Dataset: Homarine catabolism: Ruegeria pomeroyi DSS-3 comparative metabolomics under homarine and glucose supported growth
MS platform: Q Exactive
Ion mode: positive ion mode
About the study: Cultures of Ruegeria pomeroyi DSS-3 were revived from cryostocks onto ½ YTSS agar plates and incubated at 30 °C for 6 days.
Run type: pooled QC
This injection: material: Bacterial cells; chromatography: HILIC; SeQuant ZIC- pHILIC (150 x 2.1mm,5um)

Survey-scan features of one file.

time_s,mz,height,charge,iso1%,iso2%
710,93.0408,3.5e4,-,-,-
710,524.1860,2.8e4,-,-,-
710,164.1363,2.8e4,-,-,-
710,110.0604,2.6e4,-,-,-
710,147.9837,2.1e4,-,-,-
710,120.0559,2.0e4,-,-,-
710,215.0881,1.9e4,-,-,-
710,142.1227,1.9e4,-,-,-
711,60.0582,2.0e5,-,-,-
711,337.1531,1.1e5,-,-,-
711,144.0655,9.8e4,-,-,-
711,731.3023,9.6e4,-,-,-
711,399.1275,5.8e4,-,-,-
711,158.1540,3.1e4,-,-,-
711,730.2979,3.0e4,-,-,-
711,302.0196,2.7e4,-,-,-
711,106.0529,2.6e4,-,-,-
711,515.0449,2.4e4,-,-,-
711,154.1226,2.3e4,-,-,-
711,240.1425,2.3e4,-,-,-
711,167.1543,2.2e4,-,-,-
711,151.1311,1.9e4,-,-,-
711,245.0955,1.8e4,-,-,-
711,199.1806,1.8e4,-,-,-
711,142.0863,1.7e4,-,-,-
712,379.1499,1.8e5,-,-,-
712,133.0590,8.5e4,-,-,-
712,363.0357,7.2e4,-,-,-
712,89.0424,5.8e4,-,-,-
712,355.1638,5.5e4,-,-,-
712,102.0918,4.8e4,-,-,-
712,344.0140,4.4e4,-,-,-
712,722.1471,3.0e4,-,-,-
712,700.1654,2.4e4,-,-,-
712,179.1259,2.4e4,-,-,-
712,352.2594,2.2e4,-,-,-
712,247.0925,2.2e4,-,-,-
712,270.1183,2.2e4,-,-,-
712,329.2797,1.9e4,-,-,-
712,119.0836,1.7e4,-,-,-
712,435.1041,1.6e4,-,-,-
713,365.1055,9.9e4,-,-,-
713,392.1162,7.3e4,-,-,-
713,367.9914,7.1e4,-,-,-
713,186.1069,4.7e4,-,-,-
713,374.1945,4.5e4,-,-,-
713,140.0374,3.7e4,-,-,-
713,198.1489,3.4e4,-,-,-
713,430.1957,3.2e4,-,-,-
713,191.1107,2.9e4,-,-,-
713,204.1175,2.9e4,-,-,-
713,88.0511,2.3e4,-,-,-
713,73.0476,2.0e4,-,-,-
713,564.1934,2.0e4,-,-,-
713,192.1749,1.9e4,-,-,-
714,87.0446,8.8e4,-,-,-
714,102.0456,7.4e4,-,-,-
714,169.0802,4.4e4,-,-,-
714,118.1229,4.3e4,-,-,-
714,98.0605,3.7e4,-,-,-
714,138.9689,3.2e4,-,-,-
714,250.1778,3.2e4,-,-,-
714,434.1372,2.1e4,-,-,-
714,128.0708,1.9e4,-,-,-
714,156.1384,1.8e4,-,-,-
714,586.1751,1.7e4,-,-,-
715,375.1391,5.4e4,-,-,-
715,455.1231,3.3e4,-,-,-
715,60.0674,2.9e4,-,-,-
715,389.9733,2.7e4,-,-,-
715,157.1700,2.0e4,-,-,-
715,235.0806,2.0e4,-,-,-
715,144.1383,1.8e4,-,-,-
715,163.0794,1.7e4,-,-,-
715,124.1003,1.7e4,-,-,-
715,280.1027,4.6e4,-,-,-
715,301.1319,2.7e4,-,-,-
717,160.0605,1.4e5,-,-,-
717,488.2012,6.7e4,-,-,-
717,532.1657,5.4e4,-,-,-
717,112.0509,4.1e4,-,-,-
717,220.1332,3.3e4,-,-,-
717,143.1544,2.4e4,-,-,-
717,179.0353,2.3e4,-,-,-
717,288.0145,2.3e4,-,-,-
718,114.0553,7.5e4,-,-,-
718,142.0499,6.8e4,-,-,-
718,226.0112,6.4e4,-,-,-
718,74.0244,5.0e4,-,-,-
718,140.0819,4.2e4,-,-,-
718,333.0282,2.2e4,-,-,-
718,170.0453,1.7e4,-,-,-
718,198.1279,1.6e4,-,-,-
719,199.9908,4.7e4,-,-,-
719,232.0193,4.5e4,-,-,-
719,116.0345,3.3e4,-,-,-
719,160.0969,1.7e4,-,-,-
719,336.3260,1.6e4,-,-,-
719,88.0399,1.4e5,-,-,-
719,347.0436,2.1e4,-,-,-
719,178.0712,1.9e4,-,-,-
720,87.0923,7.5e4,-,-,-
720,261.1210,6.9e4,1,20,-
720,212.0222,6.4e4,-,-,-
720,125.0824,4.2e4,-,-,-
720,111.0920,4.0e4,-,-,-
720,396.3948,3.9e4,-,-,-
720,115.0869,3.9e4,-,-,-
720,156.9908,3.8e4,-,-,-
720,236.0720,3.6e4,-,-,-
720,183.0265,3.1e4,-,-,-
720,127.0868,3.1e4,-,-,-
720,124.0760,2.4e4,-,-,-
720,89.0351,2.3e4,-,-,-
720,384.3582,2.1e4,-,-,-
720,175.0713,2.1e4,-,-,-
720,204.0868,2.1e4,-,-,-
720,156.0769,2.0e4,-,-,-
720,153.0771,1.9e4,-,-,-
720,136.0870,1.9e4,-,-,-
720,129.1024,1.9e4,-,-,-
720,128.0820,1.9e4,-,-,-
720,127.0504,1.8e4,-,-,-
720,181.0334,1.8e4,-,-,-
720,369.0257,1.7e4,-,-,-
720,355.0105,1.6e4,-,-,-
721,120.0657,2.2e4,-,-,-
721,157.0608,2.1e4,-,-,-
721,354.0117,2.1e4,-,-,-
722,254.0447,2.7e4,-,-,-
722,212.1435,2.1e4,-,-,-
723,198.0374,2.6e4,-,-,-
724,164.0555,1.9e4,-,-,-
725,193.9827,3.4e4,-,-,-
726,84.9119,2.2e4,-,-,-
726,258.1087,1.7e4,-,-,-
726,416.8470,1.6e4,-,-,-
727,159.0765,2.1e5,1,7,-
727,335.0639,5.7e4,-,-,-
727,274.9317,1.8e4,-,-,-
728,198.0850,1.6e5,1,10,-
728,316.1883,6.0e4,-,-,-
728,173.0211,3.3e4,-,-,-
728,272.9803,2.6e4,-,-,-
728,216.9850,1.9e4,-,-,-
728,310.1132,1.9e4,-,-,-
728,294.9622,1.7e4,-,-,-
729,306.1296,5.6e4,-,-,-
729,98.9847,3.8e4,-,-,-
729,195.0030,2.6e4,-,-,-
729,354.0963,2.4e4,-,-,-
729,140.0108,2.1e4,-,-,-
730,320.0829,6.9e4,-,-,-
730,227.0639,3.4e4,-,-,-
730,314.0749,3.2e4,-,-,-
730,342.0650,2.8e4,-,-,-
730,328.1117,2.8e4,-,-,-
730,93.0453,2.4e4,-,-,-
731,193.0949,2.0e4,-,-,-
731,250.9984,1.6e4,-,-,-
733,276.1668,2.2e4,-,-,-
734,396.9161,3.2e4,-,-,-
734,352.9091,2.2e4,-,-,-
734,474.8936,2.1e4,-,-,-
734,202.0326,1.9e4,-,-,-
735,243.0592,4.8e4,-,-,-
735,265.0410,2.0e4,-,-,-
735,228.9974,1.7e4,-,-,-
736,105.0427,1.3e5,-,-,-
736,189.0050,7.7e4,-,-,-
736,227.0815,3.1e4,-,-,-
736,182.9969,2.9e4,-,-,-
736,311.0565,2.6e4,-,-,-
737,162.9978,6.0e4,-,-,-
737,478.8649,2.6e4,-,-,-
737,154.0533,1.6e4,-,-,-
738,116.0709,7.1e4,-,-,-
738,98.0605,4.6e4,-,-,-
738,325.0432,2.9e4,-,-,-
738,226.0474,2.6e4,-,-,-
738,184.9798,2.0e4,-,-,-
739,236.0391,1.8e4,-,-,-
740,232.9684,3.6e4,-,-,-
741,190.0571,3.7e4,-,-,-
741,258.0211,2.6e4,-,-,-
741,246.1562,2.4e4,-,-,-
741,214.0573,2.4e4,-,-,-
741,238.9765,2.2e4,-,-,-
741,215.9883,1.8e4,-,-,-
742,216.9946,2.0e5,-,-,-
742,127.0253,9.5e4,-,-,-
742,195.0127,8.9e4,-,-,-
742,172.0243,3.2e4,-,-,-
743,170.0118,4.1e4,-,-,-
743,182.9699,2.2e4,-,-,-
743,213.9758,1.9e4,-,-,-
744,384.9978,2.1e4,-,-,-
745,60.0582,1.5e5,-,-,-
745,358.9961,4.0e4,-,-,-
745,251.0515,2.6e4,-,-,-
745,268.9699,1.9e4,-,-,-
746,206.9667,6.2e4,-,-,-
746,232.0193,3.0e4,-,-,-
747,235.0925,1.0e5,1,10,-
747,212.9747,5.9e4,-,-,-
747,267.0289,2.8e4,-,-,-
747,257.0745,2.5e4,-,-,-
747,360.1501,2.2e4,-,-,-
748,242.2227,2.0e4,-,-,-
750,299.1214,1.7e5,1,12,-
751,97.9918,1.5e5,-,-,-
751,321.1033,5.7e4,-,-,-
753,356.8804,4.5e4,1,26,22
755,140.0372,2.3e4,-,-,-
758,400.1481,5.0e4,-,-,-
759,180.0866,5.0e4,-,-,-
759,137.9838,4.7e4,-,-,-
760,60.0674,2.7e4,-,-,-
760,392.1162,2.1e4,-,-,-
760,417.1255,2.1e4,-,-,-
760,462.1230,1.7e4,-,-,-
760,378.1496,1.6e4,-,-,-
761,60.0582,1.6e5,-,-,-
761,399.1277,1.0e5,-,-,-
761,731.3027,8.3e4,-,-,-
761,461.1283,8.2e4,-,-,-
761,434.1373,4.7e4,-,-,-
761,726.3466,3.1e4,-,-,-
761,140.0374,2.2e4,-,-,-
761,148.1121,1.6e4,-,-,-
762,80.0501,9.1e4,-,-,-
762,112.0621,4.6e4,-,-,-
762,375.1389,2.1e4,-,-,-
763,393.1197,1.4e5,-,-,-
763,379.1500,4.6e4,-,-,-
763,588.2341,3.5e4,-,-,-
763,483.1103,3.3e4,-,-,-
763,433.1028,2.6e4,-,-,-
763,730.2981,2.4e4,-,-,-
763,120.0559,1.7e4,-,-,-
764,371.1868,7.4e4,-,-,-
764,418.1596,3.5e4,-,-,-
764,477.1040,2.8e4,-,-,-
764,435.1044,2.1e4,-,-,-
764,374.1946,1.7e4,-,-,-
766,141.0005,5.9e4,-,-,-
766,277.0976,2.1e4,-,-,-
767,156.1020,2.1e4,-,-,-
768,291.1185,3.6e4,-,-,-
771,428.0368,4.8e4,-,-,-
771,324.0590,3.9e4,-,-,-
771,181.0115,2.0e4,-,-,-
773,200.9747,4.9e4,-,-,-
774,178.9927,1.5e5,-,-,-
774,240.9671,2.1e4,-,-,-
775,278.9950,3.0e4,-,-,-
775,283.0189,2.3e4,-,-,-
775,194.9667,1.8e4,-,-,-
778,276.1556,1.7e4,-,-,-
780,484.1169,1.4e5,1,21,10
781,138.0914,5.9e4,-,-,-
781,506.0996,5.7e4,1,20,-
782,198.9649,3.8e4,-,-,-
782,528.0814,2.5e4,-,-,-
783,140.9591,5.3e4,-,-,-
783,234.9105,1.8e4,-,-,-
784,252.0456,2.1e4,-,-,-
787,280.8996,1.8e4,-,-,-
788,313.0294,2.2e4,-,-,-
788,378.8624,2.1e4,-,-,-
788,399.8909,1.7e4,-,-,-
789,60.0582,1.5e5,-,-,-
789,165.0707,2.4e4,-,-,-
789,80.9485,2.0e4,-,-,-
789,198.9497,1.9e4,-,-,-
790,427.0953,3.1e4,-,-,-
790,219.0054,2.4e4,-,-,-
790,273.0371,2.0e4,-,-,-
790,139.0503,1.7e4,-,-,-
792,197.1224,4.0e4,-,-,-
792,136.9499,1.8e4,-,-,-
793,88.1127,3.2e4,-,-,-
793,279.9027,1.9e4,-,-,-
794,160.9015,2.1e4,-,-,-
795,218.9364,6.9e4,-,-,-
796,278.9031,9.7e4,-,-,-
796,300.9768,4.2e4,-,-,-
796,300.8850,3.8e4,-,-,-
796,186.9441,3.6e4,-,-,-
796,299.9428,3.5e4,-,-,-
796,294.8771,2.5e4,-,-,-
796,184.9200,1.9e4,-,-,-
797,60.0582,1.4e5,-,-,-
797,108.0812,5.0e4,-,-,-
797,275.9280,2.1e4,-,-,-
797,316.9542,1.9e4,-,-,-
797,146.9256,1.7e4,-,-,-
797,107.9672,1.7e4,-,-,-
797,250.8917,1.6e4,-,-,-
798,122.0065,5.1e4,-,-,-
798,106.0529,2.3e4,-,-,-
799,168.9460,5.2e4,-,-,-
799,240.9183,3.3e4,-,-,-
800,144.9275,1.7e5,-,-,-
800,141.0509,7.2e4,-,-,-
800,203.9557,6.1e4,-,-,-
800,163.0329,3.2e4,-,-,-
801,234.9179,4.1e4,-,-,-
801,298.9092,2.5e4,-,-,-
802,291.1297,1.8e4,-,-,-
803,138.0914,6.4e4,-,-,-
803,202.9219,4.9e4,-,-,-
803,96.9578,2.2e4,-,-,-
803,294.9725,2.1e4,-,-,-
804,78.9563,5.6e4,-,-,-
804,400.8875,5.3e4,-,-,-
805,268.8933,1.9e4,-,-,-
806,106.9720,1.8e4,-,-,-
807,197.0085,2.5e4,-,-,-
808,62.9825,1.6e5,-,-,-
808,452.8809,1.6e4,-,-,-
809,102.1282,5.6e4,-,-,-
809,162.9291,4.9e4,-,-,-
809,315.9205,2.7e4,-,-,-
809,108.0578,1.6e4,-,-,-
810,106.0528,1.7e4,-,-,-
812,391.0323,1.3e5,1,13,-
812,413.0144,3.7e4,-,-,-
812,368.0535,2.6e4,-,-,-
812,490.9916,1.6e4,-,-,-
813,157.0285,3.6e4,-,-,-
813,157.0420,3.4e4,-,-,-
813,447.0279,2.9e4,-,-,-
814,469.0101,4.2e4,-,-,-
815,120.9725,3.1e4,-,-,-
817,239.9517,2.0e4,-,-,-
818,60.0582,1.6e5,-,-,-
818,277.1035,1.3e5,1,11,-
818,217.9698,7.6e4,-,-,-
818,165.0673,6.5e4,-,-,-
818,299.0851,3.8e4,-,-,-
818,127.0391,3.6e4,-,-,-
818,98.9846,3.4e4,-,-,-
818,243.0265,2.4e4,-,-,-
818,167.0129,1.9e4,-,-,-
818,258.9965,1.7e4,-,-,-
818,207.0053,1.6e4,-,-,-
819,283.0189,9.5e4,-,-,-
819,278.0636,4.9e4,-,-,-
819,305.0008,3.6e4,-,-,-
819,261.0371,3.4e4,-,-,-
819,382.9782,2.0e4,-,-,-
820,225.0159,4.0e4,-,-,-
820,360.9962,3.1e4,-,-,-
820,106.0526,1.7e4,-,-,-
821,80.0501,8.5e4,-,-,-
821,181.0478,2.4e4,-,-,-
821,143.0109,1.9e4,-,-,-
822,138.0914,6.7e4,-,-,-
822,140.0107,1.6e4,-,-,-
823,220.9254,1.9e4,-,-,-
824,142.9482,1.7e4,-,-,-
826,60.0582,1.4e5,-,-,-
826,62.9825,1.4e5,-,-,-
826,151.0353,1.7e4,-,-,-
827,263.0875,2.2e4,-,-,-
827,570.9989,2.1e4,-,-,-
828,166.0645,8.5e4,-,-,-
828,338.8855,2.0e4,-,-,-
829,220.8871,1.6e4,-,-,-
830,180.8944,6.7e4,-,-,-
830,204.9131,3.0e4,-,-,-
830,362.0628,1.7e4,-,-,-
831,240.9569,3.6e4,-,-,-
831,239.9229,3.0e4,-,-,-
831,223.9450,2.9e4,-,-,-
831,508.0032,2.8e4,-,-,-
831,422.0358,1.7e4,-,-,-
832,84.0450,5.7e4,-,-,-
832,224.9791,5.2e4,-,-,-
832,340.0810,5.2e4,-,-,-
832,284.8697,4.0e4,-,-,-
832,112.0621,3.9e4,-,-,-
832,340.8652,2.7e4,-,-,-
832,281.9832,2.1e4,-,-,-
833,338.9240,3.7e4,-,-,-
833,270.1482,2.5e4,-,-,-
833,398.8116,2.3e4,-,-,-
833,261.9425,1.9e4,-,-,-
833,297.8974,1.7e4,-,-,-
834,262.8879,2.2e5,-,-,-
834,183.9652,1.5e5,-,-,-
834,278.8619,8.1e4,-,-,-
834,220.9159,5.4e4,-,-,-
834,382.8371,5.2e4,-,-,-
834,322.9465,2.2e4,-,-,-
834,264.8838,2.1e4,-,-,-
834,234.1853,1.7e4,-,-,-
834,303.9142,1.7e4,-,-,-
834,300.8437,1.6e4,-,-,-
